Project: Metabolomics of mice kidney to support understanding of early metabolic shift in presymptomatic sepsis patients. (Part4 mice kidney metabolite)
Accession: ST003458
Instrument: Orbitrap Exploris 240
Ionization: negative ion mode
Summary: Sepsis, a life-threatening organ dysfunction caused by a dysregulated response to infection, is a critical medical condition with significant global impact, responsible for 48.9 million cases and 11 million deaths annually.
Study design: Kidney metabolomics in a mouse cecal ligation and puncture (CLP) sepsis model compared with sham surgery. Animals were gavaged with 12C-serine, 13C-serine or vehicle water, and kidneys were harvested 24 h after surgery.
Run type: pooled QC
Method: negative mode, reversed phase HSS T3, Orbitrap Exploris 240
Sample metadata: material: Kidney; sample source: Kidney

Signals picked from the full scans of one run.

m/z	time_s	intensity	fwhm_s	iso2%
359.193	372	9.8e4	4	-
361.971	372	9.6e4	3	-
309.955	372	9.5e4	3	-
544.224	372	8.0e4	3	-
325.005	372	8.0e4	3	-
371.999	372	7.8e4	3	-
466.208	372	7.7e4	3	-
306.005	372	7.0e4	4	-
269.984	372	6.8e4	3	-
173.082	372	6.0e4	4	-
214.033	372	5.9e4	3	-
691.817	373	3.8e5	3	-
319.984	373	2.4e5	3	-
272.162	373	2.2e5	3	-
514.213	373	1.4e5	3	-
259.130	373	1.3e5	3	-
436.197	373	1.3e5	3	-
733.388	373	9.0e4	3	-
371.230	373	7.3e4	5	-
197.043	373	6.6e4	3	-
215.002	373	6.6e4	3	-
463.216	373	5.8e4	5	-
910.502	373	5.6e4	3	-
158.082	373	3.3e5	3	-
582.363	373	1.9e5	3	-
470.226	373	1.6e5	3	-
392.182	373	1.6e5	3	-
308.099	373	1.5e5	3	-
388.173	373	1.1e5	3	-
429.160	373	1.1e5	2	-
656.298	373	9.4e4	3	-
770.851	373	8.6e4	3	-
360.177	373	8.2e4	4	-
517.288	373	7.5e4	3	-
351.143	373	6.8e4	3	-
799.418	373	5.7e4	4	-
423.202	374	2.9e5	3	30
450.221	374	1.5e5	3	-
242.049	374	1.5e5	3	-
127.870	374	1.4e5	8	-
387.225	374	1.0e5	3	-
373.209	374	7.7e4	4	-
551.196	374	7.1e4	3	-
450.150	374	7.1e4	3	-
433.230	374	6.6e4	3	-
400.134	375	3.7e5	3	-
322.118	375	3.1e5	3	30
302.172	375	2.2e5	3	-
125.873	375	2.2e5	8	-
330.167	375	1.9e5	5	-
288.157	375	1.5e5	3	-
254.115	375	1.4e5	3	-
600.300	375	1.4e5	3	-
217.866	375	1.3e5	7	-
402.149	375	1.3e5	3	-
436.134	375	1.1e5	3	-
349.136	375	9.6e4	3	-
387.989	375	6.8e4	3	-
398.018	375	6.5e4	3	-
406.050	375	2.9e5	3	-
396.022	375	2.0e5	3	-
460.191	375	1.4e5	3	-
444.196	375	1.2e5	3	-
375.121	375	1.2e5	3	-
382.175	375	1.1e5	3	-
366.180	375	1.1e5	3	-
385.993	375	1.0e5	3	-
312.193	375	9.6e4	3	-
315.096	375	9.0e4	3	-
220.065	375	8.7e4	4	-
387.189	375	7.9e4	5	-
364.152	375	7.6e4	3	-
273.008	375	6.9e4	3	-
446.176	375	6.6e4	4	-
392.031	375	6.2e4	3	-
389.147	375	5.7e4	3	-
503.197	376	4.1e5	3	-
425.181	376	3.9e5	3	29
759.890	376	2.1e5	3	-
452.200	376	1.6e5	3	-
389.204	376	1.5e5	3	-
488.273	376	1.3e5	3	-
605.258	376	1.1e5	3	-
308.138	376	6.5e4	3	-
245.013	377	3.3e5	3	-
145.051	377	2.3e5	3	-
827.400	377	1.7e5	3	-
429.236	377	1.1e5	3	-
632.328	377	7.9e4	3	-
164.072	377	5.7e4	3	-
261.088	377	3.8e5	3	-
471.208	377	1.8e5	3	-
599.228	377	1.5e5	3	-
500.309	377	1.3e5	3	-
393.191	377	1.2e5	3	-
753.474	377	9.3e4	3	-
727.369	377	7.9e4	3	-
303.912	377	6.2e4	4	-
790.374	377	5.9e4	3	-
350.136	377	5.9e4	5	-
311.943	378	2.8e5	3	-
401.204	378	2.6e5	3	-
300.193	378	2.1e5	3	-
344.219	378	1.2e5	3	-
301.914	378	1.2e5	3	-
314.172	378	1.1e5	3	-
358.198	378	1.1e5	3	-
542.244	378	1.1e5	3	-
330.203	378	1.1e5	5	-
795.920	378	9.7e4	2	-
473.187	378	8.7e4	3	-
378.167	378	7.7e4	4	-
369.178	378	7.4e4	3	-
414.185	378	6.8e4	4	-
387.138	378	6.7e4	3	-
444.160	378	6.2e4	5	-
778.927	379	2.8e5	3	-
692.293	379	2.0e5	3	-
477.134	379	1.1e5	3	-
387.055	379	1.0e5	3	-
403.220	379	8.6e4	3	-
112.988	379	7.7e4	2	-
355.100	379	7.4e4	3	-
450.095	379	7.3e4	3	-
303.005	379	7.3e4	2	-
329.081	379	4.3e5	3	-
354.020	379	4.1e5	3	-
343.148	379	3.8e5	3	-
297.143	379	3.2e5	3	-
220.065	379	2.9e5	3	-
356.017	379	2.6e5	3	-
388.245	379	2.6e5	3	-
319.052	379	2.4e5	3	-
328.073	379	2.4e5	3	-
487.163	379	2.0e5	3	-
370.084	379	1.8e5	3	-
355.028	379	1.8e5	3	-
407.193	379	1.7e5	3	-
365.130	379	1.7e5	3	-
512.230	379	1.6e5	3	-
230.153	379	1.6e5	3	-
372.083	379	1.6e5	3	-
358.084	379	1.5e5	3	-
475.011	379	1.4e5	3	-
331.081	379	1.4e5	3	-
357.250	379	1.3e5	3	-
345.125	379	1.3e5	3	-
530.356	379	1.3e5	3	-
357.025	379	1.1e5	3	-
362.054	379	1.0e5	3	-
442.066	379	1.0e5	3	-
346.198	379	9.2e4	5	-
318.044	379	8.8e4	3	-
321.049	379	8.8e4	2	-
733.848	379	8.5e4	3	-
265.133	379	8.4e4	3	-
515.236	379	8.1e4	5	-
397.068	379	7.9e4	3	-
203.082	379	7.8e4	3	-
314.134	379	7.7e4	3	-
348.055	379	6.9e4	3	-
415.220	379	6.3e4	10	-
458.298	380	2.3e5	3	-
316.151	380	1.5e5	3	-
428.216	380	1.0e5	3	-
501.218	380	9.6e4	3	-
498.341	380	9.6e4	5	-
267.081	380	9.2e4	3	-
387.225	380	7.2e4	7	-
529.301	380	7.0e4	3	-
377.027	380	6.3e4	3	-
333.077	380	6.0e4	3	-
480.208	380	5.8e4	3	-
687.311	381	1.1e5	3	-
687.393	381	1.1e5	3	-
492.197	381	9.8e4	3	-
510.234	381	8.4e4	5	-
385.257	381	8.4e4	2	-
588.250	381	7.4e4	3	-
676.325	381	3.5e5	3	-
290.115	381	2.3e5	3	-
724.880	381	1.3e5	3	-
228.088	381	1.0e5	3	-
910.464	381	7.0e4	3	-
834.907	381	6.0e4	3	-
200.093	381	5.9e4	3	-
380.183	381	5.7e4	2	-
431.194	381	5.4e4	3	-
165.019	382	3.2e5	5	-
632.355	382	1.8e5	3	-
625.819	382	1.5e5	3	-
819.429	382	1.5e5	3	-
572.219	382	1.4e5	3	-
471.188	382	1.3e5	2	-
260.150	382	1.3e5	3	-
710.368	382	1.2e5	3	-
472.278	382	1.1e5	3	-
596.378	382	1.1e5	3	-
387.189	382	1.1e5	3	-
779.378	382	9.1e4	3	-
